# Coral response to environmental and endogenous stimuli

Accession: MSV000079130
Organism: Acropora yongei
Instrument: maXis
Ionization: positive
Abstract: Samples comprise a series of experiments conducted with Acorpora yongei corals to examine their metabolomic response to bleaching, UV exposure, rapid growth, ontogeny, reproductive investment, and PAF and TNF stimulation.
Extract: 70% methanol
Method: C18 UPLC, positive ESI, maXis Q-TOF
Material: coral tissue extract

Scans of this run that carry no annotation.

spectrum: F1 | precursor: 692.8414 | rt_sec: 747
mass/charge	Int.
226.9529	10000
216.9230	5869
352.9019	2903
158.9684	2240
285.9362	2240
90.9803	2145
352.9268	2113
243.9360	1924
336.9164	1798
353.0427	1766
270.9730	1703
353.9238	1703
294.9409	1672
343.0850	1672
303.1521	1641
354.8999	1641
622.4324	1641
327.9829	1609
420.8915	1577
349.9459	1545
398.8239	1545
264.1278	1483

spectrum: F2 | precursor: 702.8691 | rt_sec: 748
mass/charge	Int.
226.9517	10000
158.9642	2507
294.9356	1790
362.9251	1665
430.9153	1089
410.9013	682
700.6314	576
371.1591	567
300.0804	531
200.9557	522
176.9780	505
277.8911	496
508.5829	496
540.3412	469
216.9198	452
295.9576	452
303.8603	452
565.1471	434
638.8190	425
414.3658	416
228.9924	399
378.9071	399

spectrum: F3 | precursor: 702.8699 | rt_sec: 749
mass/charge	Int.
226.9510	10000
362.9295	2273
294.9406	1725
158.9639	826
430.9120	809
363.9262	737
227.9580	512
200.9507	494
307.2307	494
700.3986	485
439.8751	476
294.9823	467
431.9050	467
225.0191	440
376.8817	413
489.5853	404
498.8990	386
502.8804	368
300.8871	350
364.9201	350
434.0676	341
699.6561	341

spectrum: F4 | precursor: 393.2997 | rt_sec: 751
mass/charge	Int.
249.1872	10000
191.0313	8692
107.9710	8406
197.9614	8114
326.2745	7968
190.0423	7391
333.2747	6813
391.2307	6229
193.0777	5073
308.1148	5073
158.9572	4781
315.9329	4781
221.0727	4638
325.1395	2319

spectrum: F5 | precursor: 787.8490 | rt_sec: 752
mass/charge	Int.
226.9520	10000
362.9237	3921
243.9380	3176
378.9205	1804
472.8982	1647
769.6374	1647
310.9319	1530
430.9205	1412
666.8459	1333
294.9382	1294
582.8939	1294
379.9060	1177
351.9941	1137
158.9679	1118
509.2029	1059
447.9012	1020
498.9041	1000
311.9335	980
450.8967	980
475.8833	961
610.2637	961
242.9281	922

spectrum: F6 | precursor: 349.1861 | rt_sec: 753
mass/charge	Int.
349.1813	10000
150.1279	1252
216.0426	1232
322.7282	1083
164.9310	1019
129.9826	955
230.0598	955
164.1473	913
293.1363	913
242.0631	849
240.2767	828
228.1708	786
171.0960	743

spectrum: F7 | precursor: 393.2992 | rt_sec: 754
mass/charge	Int.
149.0254	10000
334.1866	4175
237.1037	3702
129.9872	3544
132.9880	3386
227.9454	3307
314.1660	3228
226.9430	3070
277.1815	3070
374.9181	2048
334.2120	1969
215.0216	1575

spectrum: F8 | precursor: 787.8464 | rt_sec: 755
mass/charge	Int.
226.9499	10000
243.9399	4011
336.9273	2869
200.9499	2842
294.9401	2256
498.9016	2062
158.9650	1895
429.2251	1810
280.8940	1782
227.9459	1699
312.9705	1671
216.9196	1615
174.9540	1588
393.3186	1588
415.2115	1532
447.9064	1476
242.9208	1449
394.3052	1449
446.8970	1449
585.5226	1449
378.9138	1421
448.9314	1421

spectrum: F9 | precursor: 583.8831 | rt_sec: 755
mass/charge	Int.
226.9508	10000
158.9658	3767
243.9397	2695
294.9715	1942
315.0405	1942
309.9850	1710
174.9488	1652
244.9412	1652
252.0941	1624
398.8788	1594
200.9424	1536
175.9510	1508
315.1501	1478
379.1910	1478
396.8860	1478
244.9754	1421
294.9475	1392
378.9004	1392
218.9198	1362
263.9953	1333
135.0034	1305
527.4915	1305

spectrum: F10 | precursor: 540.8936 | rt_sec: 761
mass/charge	Int.
200.9529	10000
226.9512	1941
158.9648	1727
181.0859	1266
297.1371	1069
201.9566	987
129.9875	921
315.2117	888
336.1000	888
425.9433	855
253.1392	839
336.9178	822
381.3079	757
538.6007	757
538.3086	740
294.9354	724
405.1615	724
150.1301	691
191.1111	691
235.1364	691
265.9663	691
410.2125	691

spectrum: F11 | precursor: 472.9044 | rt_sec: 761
mass/charge	Int.
200.9509	10000
135.0040	2385
471.3143	2258
294.9442	1649
247.0493	1599
226.9446	1573
470.2623	1498
170.0593	1371
158.9656	1320
204.0558	1320
268.9411	1218
415.2420	1193
300.1291	1091
336.9397	1091
438.2751	1091
201.9462	1066
471.3578	1015
459.2861	939
186.0172	863
470.4119	837
338.9629	685
212.8419	482

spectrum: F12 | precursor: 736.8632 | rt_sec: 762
mass/charge	Int.
226.9534	10000
294.9401	5991
158.9622	4634
430.9239	3311
362.9351	3171
634.8782	3066
394.8954	2996
472.8971	2996
498.9029	2996
531.8603	2961
200.9542	2300
338.9226	2264
394.9714	2264
566.9102	2091
467.2491	2056
227.9610	1986
295.9513	1951
464.8925	1951
396.8876	1917
536.4079	1917
541.9116	1917
563.8147	1881

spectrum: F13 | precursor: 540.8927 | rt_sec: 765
mass/charge	Int.
200.9509	10000
158.9675	2942
538.5890	2070
226.9468	1696
132.9873	1595
220.9084	1571
137.0502	1547
325.1945	1521
447.1995	1497
270.9827	1447
451.2784	1421
129.9842	1346
135.0054	1346
222.8917	1346
539.3500	1346
408.1563	1272
265.9579	1247
295.1554	1247
268.9489	1197
336.1413	1147
358.0925	1147
250.1634	1097

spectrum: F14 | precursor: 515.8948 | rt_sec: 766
mass/charge	Int.
226.9511	10000
158.9616	3538
381.3016	2781
243.9370	2366
175.9554	2219
149.0222	1366
379.9113	1342
242.9203	1317
336.9299	1268
349.1112	1219
90.9753	1171
107.9660	1171
513.3935	1122
311.0047	1097
513.8220	1097
294.9360	1073
228.9504	975
320.0365	975
452.2809	951
514.2506	951
314.0198	854
513.3394	854

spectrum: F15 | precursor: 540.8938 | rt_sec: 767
mass/charge	Int.
200.9484	10000
158.9655	1742
226.9525	1613
135.0024	1333
173.0733	1183
193.1115	1183
162.0896	1161
339.0214	1118
203.0597	925
412.9857	925
198.9797	903
538.3210	903
538.5825	882
306.1687	839
336.9213	817
270.9817	796
194.0890	731
211.9868	731
189.1360	688
537.5825	624
129.9883	602
539.3789	581

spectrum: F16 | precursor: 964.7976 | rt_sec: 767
mass/charge	Int.
226.9484	10000
488.8692	4314
556.8348	3596
422.8758	3186
158.9630	3152
624.8440	2705
443.9296	2432
692.8328	2363
420.8857	2329
352.8818	2261
556.8656	2227
762.8244	2157
557.8647	2123
421.8971	2054
200.9553	2020
672.7518	1952
695.4824	1952
294.9348	1884
651.8643	1884
491.8783	1815
595.3063	1781
809.8544	1781

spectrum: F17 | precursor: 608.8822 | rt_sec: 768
mass/charge	Int.
200.9496	10000
226.9519	1265
336.9250	1177
236.1405	974
299.0788	858
138.0628	785
158.9604	756
197.9649	742
201.9589	727
270.9688	727
361.2656	712
132.9846	683
223.0604	654
266.9543	640
296.9762	596
365.8913	596
296.9384	567
427.0979	552
511.8954	552
272.9774	538
294.9254	538
378.8983	538

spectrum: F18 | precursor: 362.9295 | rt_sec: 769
mass/charge	Int.
158.9618	10000
230.0581	3575
240.0556	2197
360.2157	2197
228.0463	2001
100.9356	1968
90.9749	1935
161.1287	1870
226.9523	1870
232.0535	1870
249.1633	1836
307.2257	1836
123.0808	1804
324.3575	1705
231.0615	1542
212.0715	1476
235.0872	1476
347.1616	1377
159.9628	1345
214.0614	1312
193.0016	1279
289.2124	1279

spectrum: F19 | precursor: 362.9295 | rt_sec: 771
mass/charge	Int.
158.9637	10000
90.9764	5591
230.0594	4093
231.0619	3661
232.0543	2914
226.9559	2598
134.0228	2519
249.1491	2401
295.1501	2363
333.1433	2323
344.2331	2244
151.1074	2126
148.1133	2046
243.0581	2008
123.0816	1850
240.0541	1850
268.2914	1811
244.9544	1693
242.0502	1614
179.1491	1575
361.2459	1575
123.1147	1535

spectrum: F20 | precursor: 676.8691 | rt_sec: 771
mass/charge	Int.
200.9519	10000
336.9275	5903
226.9508	3928
270.9843	2123
404.9254	1899
472.9025	1620
674.4883	1266
430.9061	1136
203.9616	1061
266.9695	1043
541.3871	987
268.9417	950
343.1447	950
130.9943	912
239.0536	912
393.3033	894
539.1667	875
150.1377	856
267.1192	856
93.0700	838
523.4557	838
201.9571	819

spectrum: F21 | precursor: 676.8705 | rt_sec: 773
mass/charge	Int.
404.9164	10000
336.9283	7554
226.9522	6221
200.9526	5054
472.9055	3152
540.8929	2527
265.9565	2473
514.9057	1848
158.9626	1740
611.3329	1740
135.0020	1631
223.2416	1549
430.9125	1549
50.9752	1522
650.8491	1494
482.2006	1440
172.1112	1359
271.9953	1359
609.8821	1359
673.3442	1359
338.9380	1332
351.2411	1332

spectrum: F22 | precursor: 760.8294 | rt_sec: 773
mass/charge	Int.
226.9531	10000
200.9500	4753
352.8986	2683
216.9204	2649
218.9186	2491
336.9291	2246
420.8939	2158
362.9246	2087
430.9153	1877
265.9669	1685
284.9182	1597
353.9244	1456
354.8927	1438
472.8943	1333
285.9248	1316
158.9686	1228
243.9379	1210
449.3781	1210
157.0165	1176
234.1263	1123
311.9315	1035
489.8873	1035

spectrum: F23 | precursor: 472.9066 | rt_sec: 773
mass/charge	Int.
200.9526	10000
268.9499	2124
129.9896	1963
336.9261	1666
471.2759	1559
326.9046	1532
135.0027	1505
442.2473	1505
471.3786	1451
362.9251	1371
158.9614	1290
224.0869	1290
333.9480	1290
471.3322	1290
431.1848	1263
361.2059	1210
187.9962	1129
226.9440	1129
415.3849	1102
265.9637	1022
201.9523	914
465.7972	914

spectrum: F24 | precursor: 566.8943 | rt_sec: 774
mass/charge	Int.
226.9515	10000
158.9639	7695
362.9277	1080
263.0918	720
533.3512	720
377.0331	710
208.9027	699
278.9439	587
265.9725	555
284.2237	535
160.9657	525
227.9598	525
294.9464	525
90.9731	515
443.1587	494
321.1360	473
313.3239	443
430.9148	443
478.1129	443
263.1273	432
295.9407	432
159.9698	422

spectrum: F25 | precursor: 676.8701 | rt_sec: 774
mass/charge	Int.
200.9481	10000
336.9284	9580
404.9182	7603
226.9469	2576
90.9739	2246
472.8907	2096
608.8865	2096
296.2695	2065
540.8853	1917
593.8614	1886
401.9318	1826
674.3546	1707
294.9248	1647
473.9055	1616
338.9772	1527
585.9633	1497
270.9748	1467
600.8364	1467
651.8984	1467
268.9478	1437
498.8951	1437
158.9637	1407

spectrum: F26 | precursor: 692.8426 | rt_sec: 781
mass/charge	Int.
420.8875	10000
362.9317	6118
352.8997	5771
226.9530	5703
294.9403	3884
354.8929	3298
421.9032	3298
422.8787	3059
556.8612	2578
555.3241	2544
554.3725	2234
430.9627	2096
690.6511	2096
295.9499	2062
472.9078	2062
200.9494	1924
216.9222	1924
432.9315	1924
292.1857	1855
608.8661	1855
336.9268	1821
430.9140	1821

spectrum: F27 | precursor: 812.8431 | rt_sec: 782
mass/charge	Int.
150.1267	10000
226.9507	7324
404.9129	5449
540.8853	4844
472.9040	3730
336.9207	3066
362.9272	2422
200.9510	2129
151.1322	2109
608.8700	2070
676.8701	1895
294.9410	1836
498.9006	1621
430.9049	1445
158.9630	1348
787.8387	1270
120.0794	1230
239.9613	1172
226.9834	1152
651.8604	1152
106.9472	1133
437.1863	1133

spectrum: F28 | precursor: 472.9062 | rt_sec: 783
mass/charge	Int.
200.9513	10000
158.9645	5166
226.9491	3445
347.2750	3333
150.1232	2888
470.3076	2888
457.2830	2666
317.2177	2444
413.2566	2444
323.1432	2389
271.0105	2278
250.1648	2167
273.1475	2167
471.2489	1945
471.3258	1945
362.9654	1888
348.9273	1611
470.7133	1611
429.2265	1111

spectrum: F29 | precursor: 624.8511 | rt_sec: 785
mass/charge	Int.
226.9523	10000
352.9001	3572
354.8980	3215
294.9385	2322
200.9492	2233
216.9229	2166
218.9207	2142
286.9100	1942
362.9217	1942
353.0929	1697
430.9192	1674
270.9786	1562
285.9244	1473
298.9204	1428
353.9135	1428
217.9416	1406
158.9630	1272
351.8898	1250
251.2936	1227
352.9658	1227
366.9163	1227
284.9148	1183

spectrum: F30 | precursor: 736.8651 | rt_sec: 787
mass/charge	Int.
226.9517	10000
430.9152	4126
158.9627	2410
362.9214	2319
294.9408	1913
462.8731	1807
634.8695	1671
498.9002	1597
566.8928	1371
656.8044	1099
242.9146	994
200.9461	979
281.1754	964
464.8873	964
378.9253	903
531.8541	889
437.8666	873
434.8844	858
734.6380	858
327.9047	828
530.8626	828
284.9019	783

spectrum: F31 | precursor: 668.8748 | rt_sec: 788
mass/charge	Int.
226.9522	10000
430.9130	8013
158.9636	4937
566.8943	4187
362.9264	3740
498.8979	2905
294.9373	2393
326.8975	2264
404.9221	2158
200.9511	1837
336.9244	1731
540.8831	1624
425.8814	1453
462.8666	1453
436.8969	1304
172.0973	1239
310.9331	1239
160.9707	1196
394.8856	1175
431.9118	1175
227.9619	1132
298.8718	1132

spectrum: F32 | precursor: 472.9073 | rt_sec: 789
mass/charge	Int.
200.9518	10000
226.9532	2815
174.9544	1702
158.9657	1638
209.0865	1555
247.0706	1449
216.9226	1366
242.9463	1366
348.1394	1282
159.9747	1261
373.2513	1135
450.4313	1135
142.0892	1113
310.9291	988
471.3609	924
451.1665	903
135.0014	861
295.1500	861
336.9316	840
378.9324	840
308.8971	819
299.1191	798

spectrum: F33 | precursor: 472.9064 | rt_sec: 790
mass/charge	Int.
158.9621	10000
200.9532	9575
135.0058	2595
339.0016	2426
337.1793	2213
226.9544	2170
285.1360	2170
470.0042	2128
197.0767	2000
306.9059	1915
174.9468	1873
242.9464	1787
327.1183	1702
201.9509	1660
471.2389	1660
471.3055	1660
231.9313	1532
287.0817	1489
430.8018	1447
269.9460	1362
244.8572	1277
271.0130	1277

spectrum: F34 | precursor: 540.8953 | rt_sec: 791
mass/charge	Int.
200.9521	10000
226.9535	1964
266.9189	1820
158.9641	1401
538.5809	1337
364.1460	1224
261.1201	1063
200.9857	966
129.9897	886
295.9581	837
269.8621	789
132.9860	757
242.9319	757
369.2029	709
538.7980	692
256.9115	676
286.1799	676
378.9138	676
498.2467	676
292.9086	660
397.8598	660
268.9410	644

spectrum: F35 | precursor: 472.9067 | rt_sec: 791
mass/charge	Int.
200.9520	10000
158.9592	3801
185.1144	1696
236.9276	1696
135.0040	1608
422.8887	1550
197.0803	1492
292.8956	1462
201.9631	1404
174.9339	1375
267.8943	1345
385.2312	1345
294.1941	1316
471.3446	1257
255.9077	1169
179.0668	1111
276.9402	1082
232.9032	848
267.1164	848
220.9336	818
470.3902	818
133.9839	731
